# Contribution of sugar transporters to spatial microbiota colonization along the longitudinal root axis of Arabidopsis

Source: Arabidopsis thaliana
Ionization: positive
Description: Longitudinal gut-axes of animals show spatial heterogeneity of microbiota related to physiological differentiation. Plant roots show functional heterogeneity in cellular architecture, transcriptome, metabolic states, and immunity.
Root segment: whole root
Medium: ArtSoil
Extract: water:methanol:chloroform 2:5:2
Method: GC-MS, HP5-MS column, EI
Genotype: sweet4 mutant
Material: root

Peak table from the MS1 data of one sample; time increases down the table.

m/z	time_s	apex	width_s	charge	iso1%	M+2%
146.1	371	2.9e3	1	-	-	-
110.0	371	1.8e4	2	-	-	-
113.1	372	4.3e3	2	-	-	-
71.1	372	1.8e4	2	-	-	-
85.1	372	1.4e4	2	-	-	-
84.1	372	4.6e3	2	-	-	-
99.0	372	2.3e3	2	-	-	-
234.0	373	2.2e3	1	-	-	-
66.0	373	1.8e4	2	-	-	-
133.0	373	1.6e4	1	-	-	-
219.1	373	1.6e4	1	1	22	12
192.1	373	1.0e4	1	-	-	-
88.0	373	1.0e4	2	-	-	-
115.0	373	3.6e3	2	-	-	-
193.0	373	3.5e3	1	1	14	-
155.0	373	2.6e3	1	-	-	-
129.0	373	4.2e3	2	-	-	-
101.0	373	4.2e3	2	-	-	-
102.0	373	4.2e3	1	-	-	-
87.0	373	3.0e3	2	-	-	-
116.0	373	2.3e3	2	-	-	-
285.0	376	3.8e3	1	1	25	-
174.1	377	8.6e3	1	-	-	-
221.0	377	3.3e3	2	1	26	13
251.0	378	2.8e3	1	1	18	-
197.0	378	2.6e3	1	1	21	-
117.0	379	1.3e4	2	-	-	-
132.0	379	6.5e3	2	-	-	-
129.1	379	3.7e3	2	-	-	-
105.0	381	5.0e3	2	-	-	-
66.0	382	1.4e4	2	-	-	-
133.0	382	1.0e4	2	-	-	-
81.0	382	3.2e3	2	-	-	-
177.1	382	1.8e4	1	1	19	9
205.0	382	1.5e4	1	1	19	-
161.1	382	7.3e3	1	-	-	-
193.0	383	4.0e3	1	-	-	-
191.0	383	2.4e3	2	-	-	-
207.0	383	1.3e4	2	1	20	25
281.1	383	4.7e3	2	1	26	17
237.0	383	3.6e3	2	-	-	-
173.1	386	3.8e3	1	1	20	-
117.0	387	6.0e3	2	-	-	-
98.1	387	4.4e3	1	-	-	-
129.0	387	3.3e3	3	-	-	-
201.1	387	1.1e4	1	1	18	6
145.0	387	6.4e3	2	-	-	-
160.1	387	6.2e3	1	1	18	9
83.1	387	3.7e3	2	-	-	-
144.0	387	3.0e3	2	-	-	-
154.0	390	6.4e3	1	1	17	19
146.1	391	3.4e3	3	-	-	-
170.0	391	6.8e3	1	1	14	6
119.9	391	2.6e3	2	-	-	-
217.0	392	8.4e3	1	1	22	9
102.0	392	3.4e3	2	-	-	-
154.0	394	1.8e4	1	1	20	8
173.1	394	3.6e3	1	-	-	-
279.9	397	2.3e3	1	-	-	-
296.0	397	2.2e3	1	1	18	-
160.0	397	5.1e3	2	-	-	-
187.1	397	4.7e3	2	1	18	-
198.0	397	3.2e3	1	-	-	-
144.0	397	2.2e3	2	-	-	-
83.1	397	1.6e4	2	-	-	-
145.1	397	1.1e4	2	-	-	-
117.0	397	1.1e4	2	-	-	-
159.1	397	1.0e4	1	-	-	-
129.0	397	7.3e3	2	-	-	-
115.1	397	5.7e3	2	-	-	-
143.0	397	5.4e3	2	-	-	-
111.1	397	4.3e3	1	-	-	-
67.0	397	3.3e3	2	-	-	-
173.0	397	3.2e3	2	-	-	-
109.1	398	4.4e3	2	-	-	-
95.0	398	2.5e3	2	-	-	-
85.1	398	1.8e4	2	-	-	-
113.1	398	1.3e4	1	1	13	-
70.1	398	1.0e4	2	-	-	-
84.1	398	9.0e3	1	-	-	-
99.0	398	3.5e3	2	-	-	-
112.1	398	3.3e3	1	-	-	-
98.0	398	2.6e3	2	-	-	-
136.0	399	1.2e4	2	1	12	-
244.0	400	1.5e4	2	1	16	9
151.0	400	8.3e3	1	-	-	-
152.0	400	4.0e3	1	-	-	-
112.1	400	3.6e3	2	-	-	-
274.0	400	2.6e3	2	1	20	-
83.0	400	2.2e3	2	-	-	-
89.0	401	3.4e3	2	-	-	-
61.0	401	2.6e3	3	-	-	-
133.0	401	5.6e3	3	-	-	-
119.0	401	2.3e3	2	-	-	-
190.1	401	1.3e4	1	-	-	-
71.1	401	1.0e4	2	-	-	-
85.1	401	6.9e3	2	-	-	-
94.0	401	4.4e3	2	-	-	-
115.0	401	4.2e3	2	-	-	-
191.1	401	4.0e3	2	-	-	-
84.0	401	3.7e3	2	-	-	-
101.2	401	3.5e3	2	-	-	-
87.9	401	3.0e3	3	-	-	-
101.8	401	2.5e3	2	-	-	-
114.0	401	2.3e3	1	-	-	-
100.1	402	8.2e3	1	-	-	-
218.1	402	7.8e3	1	1	21	9
128.0	402	3.6e3	2	-	-	-
204.0	402	6.4e3	1	1	18	11
218.0	405	2.3e3	1	1	27	-
217.1	405	3.0e3	1	-	-	-
129.0	405	2.4e3	2	-	-	-
85.1	406	3.4e3	3	-	-	-
71.1	406	4.7e3	2	-	-	-
155.0	408	4.9e3	1	1	19	-
142.0	409	4.3e3	4	-	-	-
225.0	412	1.5e4	1	1	22	13
240.0	412	1.4e4	1	1	19	8
221.1	412	7.6e3	1	1	26	13
278.1	412	7.6e3	1	1	27	17
205.0	412	6.9e3	1	-	-	-
151.0	412	2.7e3	2	-	-	-
191.0	412	2.2e3	2	-	-	-
155.0	412	1.4e4	2	1	16	11
332.0	412	1.0e4	1	1	25	14
105.0	412	8.0e3	2	-	-	-
88.0	412	5.3e3	2	-	-	-
104.1	412	3.8e3	2	-	-	-
103.1	412	1.0e4	2	-	-	-
204.1	412	8.2e3	2	-	-	-
176.1	412	4.5e3	2	-	-	-
113.0	412	2.2e3	2	-	-	-
87.1	413	1.9e4	2	-	-	-
82.1	413	1.4e4	1	-	-	-
122.1	413	1.1e4	2	-	-	-
67.0	413	8.3e3	2	-	-	-
123.1	413	7.1e3	1	-	-	-
80.0	413	5.9e3	2	-	-	-
93.1	413	4.4e3	2	-	-	-
101.0	413	4.4e3	2	-	-	-
108.0	413	4.0e3	2	-	-	-
109.0	413	2.2e3	2	-	-	-
139.1	413	1.5e4	1	-	-	-
126.0	413	1.4e4	2	-	-	-
96.1	413	1.2e4	2	-	-	-
124.1	413	1.1e4	1	1	13	-
81.0	413	9.4e3	2	-	-	-
138.1	413	8.6e3	1	-	-	-
95.1	413	8.6e3	2	-	-	-
94.1	413	6.8e3	1	-	-	-
141.1	413	6.6e3	2	-	-	-
68.1	413	5.5e3	2	-	-	-
112.1	413	4.7e3	2	-	-	-
111.1	413	4.7e3	1	-	-	-
140.1	413	3.6e3	2	-	-	-
86.0	413	3.2e3	2	-	-	-
121.0	413	3.1e3	2	-	-	-
114.0	413	2.7e3	2	-	-	-
65.0	413	2.2e3	2	-	-	-
325.1	415	1.6e4	2	1	34	19
207.0	415	8.2e3	2	-	-	-
265.0	415	6.1e3	1	1	27	27
248.9	415	3.7e3	2	1	24	29
193.0	415	3.2e3	1	-	-	-
191.0	415	3.0e3	2	1	23	-
208.0	415	2.2e3	2	-	-	-
110.0	416	1.2e4	2	-	-	-
129.0	416	7.5e3	2	-	-	-
136.0	416	2.8e3	3	-	-	-
140.0	416	3.0e3	2	-	-	-
94.0	417	6.9e3	1	-	-	-
141.1	417	6.6e3	2	-	-	-
93.0	417	4.5e3	2	-	-	-
105.0	417	3.5e3	2	-	-	-
87.1	417	1.7e4	2	-	-	-
139.1	417	1.6e4	2	-	-	-
126.0	417	1.4e4	2	-	-	-
82.1	417	1.3e4	2	-	-	-
96.1	417	1.2e4	1	-	-	-
124.1	417	1.0e4	2	1	16	-
81.1	417	1.0e4	1	-	-	-
67.0	417	8.9e3	2	-	-	-
138.1	417	8.5e3	2	-	-	-
122.1	417	8.0e3	2	-	-	-
95.0	417	7.4e3	2	-	-	-
123.1	417	6.7e3	2	-	-	-
80.0	417	6.7e3	2	-	-	-
112.1	417	4.6e3	2	-	-	-
108.0	417	4.4e3	2	-	-	-
111.1	417	4.2e3	2	-	-	-
121.0	417	3.1e3	2	-	-	-
101.1	417	2.9e3	2	-	-	-
65.0	417	2.4e3	2	-	-	-
115.0	418	3.5e3	4	-	-	-
182.1	419	3.0e3	2	-	-	-
113.1	419	8.1e3	2	-	-	-
182.0	419	2.1e3	2	-	-	-
251.1	419	1.1e4	2	-	-	-
109.0	419	5.4e3	2	-	-	-
142.1	420	2.0e4	2	-	-	-
171.0	420	8.6e3	2	1	12	-
68.0	420	7.8e3	2	-	-	-
212.0	420	6.8e3	2	1	25	5
143.0	420	4.8e3	3	-	-	-
114.0	420	3.7e3	2	-	-	-
99.0	420	3.4e3	2	-	-	-
100.0	420	3.0e3	5	-	-	-
161.0	420	2.6e3	2	-	-	-
211.1	420	2.1e4	1	-	-	-
210.0	420	9.2e3	2	-	-	-
156.0	420	5.0e3	1	-	-	-
220.0	420	4.0e3	2	-	-	-
195.0	420	3.0e3	2	-	-	-
252.1	420	2.8e3	2	-	-	-
102.0	420	2.8e3	3	-	-	-
133.0	420	6.0e3	2	-	-	-
219.0	420	4.4e3	1	-	-	-
175.0	420	2.8e3	2	-	-	-
191.0	420	2.2e3	2	-	-	-
190.1	421	7.7e3	1	-	-	-
189.0	421	2.3e3	1	-	-	-
204.0	421	3.0e3	1	-	-	-
125.0	422	8.7e3	1	-	-	-
169.0	422	5.8e3	1	1	16	-
95.0	422	3.4e3	1	-	-	-
225.0	422	5.0e3	1	-	-	-
221.0	422	2.8e3	2	-	-	-
205.0	422	2.7e3	3	-	-	-
150.0	425	7.1e3	2	-	-	-
136.0	425	2.9e3	2	-	-	-
67.0	428	4.0e3	2	-	-	-
116.0	428	2.0e4	2	-	-	-
61.0	428	1.6e4	2	1	8	-
71.1	428	1.5e4	2	-	-	-
176.0	428	1.1e4	1	-	-	-
99.1	428	9.2e3	2	-	-	-
85.1	428	8.7e3	3	-	-	-
113.0	428	6.9e3	2	-	-	-
151.0	428	6.2e3	2	-	-	-
114.0	428	6.0e3	1	-	-	-
189.0	428	6.0e3	2	-	-	-
129.0	428	4.8e3	2	-	-	-
143.0	428	4.8e3	4	-	-	-
175.0	428	2.0e4	1	-	-	-
144.0	428	1.7e4	1	-	-	-
188.0	428	1.4e4	1	-	-	-
158.0	428	1.2e4	1	-	-	-
224.0	428	2.3e3	1	-	-	-
177.0	429	4.7e3	2	-	-	-
339.0	429	2.7e3	1	1	29	27
248.9	429	2.4e3	2	1	27	-
250.9	429	2.2e3	2	1	26	-
109.0	429	2.8e3	2	-	-	-
154.1	429	2.7e3	2	-	-	-
81.0	429	1.5e4	2	1	11	17
111.0	429	1.2e4	1	-	-	-
112.0	430	3.9e3	2	-	-	-
231.1	430	3.1e3	2	1	22	-
216.0	430	2.7e3	1	-	-	-
84.0	430	4.2e3	2	-	-	-
98.1	430	3.5e3	2	-	-	-
113.1	430	8.1e3	2	-	-	-
99.0	432	4.2e3	2	-	-	-
101.0	433	1.2e4	2	-	-	-
129.0	433	8.2e3	2	-	-	-
116.0	433	6.9e3	2	-	-	-
173.0	433	6.2e3	2	-	-	-
160.0	433	4.1e3	2	1	14	-
111.1	433	4.3e3	2	-	-	-
165.0	434	2.2e3	2	-	-	-
137.0	435	3.9e3	1	-	-	-
146.1	436	2.4e3	4	-	-	-
86.1	436	1.8e4	1	-	-	-
355.1	437	6.0e3	2	1	36	-
266.9	437	5.5e3	1	1	26	24
167.0	437	2.2e3	2	1	17	-
152.0	437	5.9e3	2	1	20	13
71.1	439	8.8e3	2	-	-	-
85.1	439	7.5e3	2	-	-	-
191.0	440	2.8e3	2	-	-	-
201.1	442	2.4e3	1	-	-	-
117.0	443	9.9e3	2	-	-	-
132.0	443	5.0e3	2	-	-	-
187.1	444	1.8e4	1	1	19	6
129.0	444	2.7e3	2	-	-	-
128.0	444	4.4e3	2	-	-	-
355.1	445	3.5e3	2	-	-	-
267.0	445	3.3e3	2	1	27	25
159.0	446	3.4e3	2	-	-	-
115.0	446	3.1e3	2	-	-	-
114.0	446	5.7e3	1	-	-	-
216.1	447	1.2e4	1	1	23	11
188.1	447	1.1e4	1	1	24	8
231.1	447	2.9e3	1	1	20	13
116.0	447	2.3e3	3	-	-	-
146.1	447	5.8e3	2	-	-	-
102.0	447	2.9e3	2	-	-	-
105.0	448	2.8e3	2	-	-	-
151.0	448	2.2e3	2	-	-	-
106.0	448	9.0e3	2	-	-	-
195.1	448	9.0e3	1	1	21	7
178.0	448	5.5e3	1	-	-	-
82.6	448	4.6e3	2	-	-	-
150.0	448	2.4e3	3	-	-	-
104.0	448	2.3e3	2	-	-	-
136.0	448	2.8e3	2	-	-	-
89.0	450	3.0e3	2	-	-	-
189.0	451	3.3e3	2	1	24	-
70.1	451	1.5e4	2	-	-	-
191.0	451	4.3e3	1	1	20	-
265.0	451	1.3e4	1	1	29	-
207.0	451	1.2e4	2	1	25	13
249.0	451	8.0e3	1	1	25	-
267.0	451	4.0e3	1	1	22	13
250.9	451	3.1e3	1	-	-	-
86.1	451	1.4e4	2	-	-	-
187.1	451	5.3e3	1	-	-	-
124.1	453	2.2e3	2	-	-	-
97.0	453	5.5e3	2	-	-	-
109.0	453	3.3e3	2	-	-	-
82.0	453	2.3e3	2	-	-	-
68.1	453	3.8e3	2	-	-	-
137.0	453	3.1e3	2	1	19	22
133.0	454	2.0e4	2	-	-	-
211.0	454	1.7e4	1	1	14	8
256.0	454	1.4e4	1	1	22	10
135.0	454	9.8e3	2	-	-	-
195.0	454	9.3e3	1	1	17	17
89.0	454	5.1e3	2	-	-	-
119.0	454	3.7e3	2	-	-	-
115.0	454	2.5e3	2	-	-	-
166.9	454	2.3e3	2	-	-	-
210.0	454	2.2e3	1	-	-	-
225.0	454	2.2e3	1	-	-	-
98.0	454	8.6e3	2	-	-	-
166.1	456	2.9e3	2	-	-	-
151.1	456	5.0e3	1	1	19	-
185.0	459	2.4e3	2	-	-	-
88.0	460	2.8e3	2	-	-	-
115.0	460	2.2e3	3	-	-	-
102.0	461	1.4e4	2	-	-	-
103.0	461	1.3e4	2	-	-	-
191.1	461	1.0e4	2	1	24	12
146.1	461	9.7e3	1	-	-	-
86.0	461	9.3e3	2	-	-	-
119.1	461	8.6e3	2	1	17	12
100.0	461	6.2e3	2	-	-	-
104.0	461	5.9e3	2	-	-	-
171.0	461	4.9e3	2	-	-	-
101.0	461	4.5e3	2	-	-	-
116.0	461	3.8e3	2	-	-	-
105.0	461	3.8e3	2	-	-	-
162.0	461	3.8e3	1	-	-	-
61.0	461	2.7e3	2	-	-	-
218.0	461	2.2e3	2	-	-	-
176.0	461	5.4e3	2	-	-	-
227.0	461	4.0e3	1	1	18	-
253.0	461	1.1e4	1	1	20	10
225.0	461	4.3e3	2	1	23	-
237.0	461	3.5e3	1	1	18	-
216.1	463	4.8e3	1	-	-	-
188.1	463	4.7e3	1	1	21	-
172.0	463	2.6e3	1	-	-	-
231.0	463	2.2e3	1	1	27	-
67.0	464	2.7e3	3	-	-	-
210.0	464	2.7e3	1	-	-	-
170.2	464	2.0e4	1	1	17	-
98.1	464	1.8e4	2	-	-	-
84.1	464	1.7e4	2	-	-	-
99.1	464	1.7e4	2	-	-	-
113.1	464	1.4e4	2	-	-	-
112.1	464	1.2e4	2	-	-	-
83.1	464	7.0e3	2	-	-	-
97.1	464	4.3e3	2	-	-	-
128.0	464	2.5e3	3	-	-	-
82.1	464	2.5e3	2	-	-	-
141.1	464	5.9e3	2	1	18	-
127.0	465	2.0e4	5	-	-	-
140.0	465	4.9e3	4	-	-	-
126.0	466	1.9e4	3	-	-	-
139.0	466	1.5e4	2	-	-	-
106.0	466	2.6e3	4	-	-	-
117.0	468	4.2e3	2	-	-	-
201.1	468	2.5e3	2	1	24	-
112.1	468	1.0e4	2	-	-	-
181.0	469	7.8e3	2	1	13	-
169.0	469	6.7e3	1	1	20	-
85.1	471	9.0e3	2	-	-	-
89.0	472	2.3e3	2	-	-	-
71.1	473	1.3e4	2	-	-	-
98.1	473	4.3e3	2	-	-	-
113.1	473	3.6e3	2	-	-	-
112.1	473	3.5e3	1	-	-	-
95.0	475	2.4e3	4	-	-	-
88.0	475	2.7e3	2	-	-	-
86.0	475	2.4e3	2	-	-	-
285.1	476	1.0e4	1	1	19	6
72.1	476	9.5e3	2	-	-	-
118.0	476	5.5e3	2	-	-	-
91.0	476	4.8e3	2	-	-	-
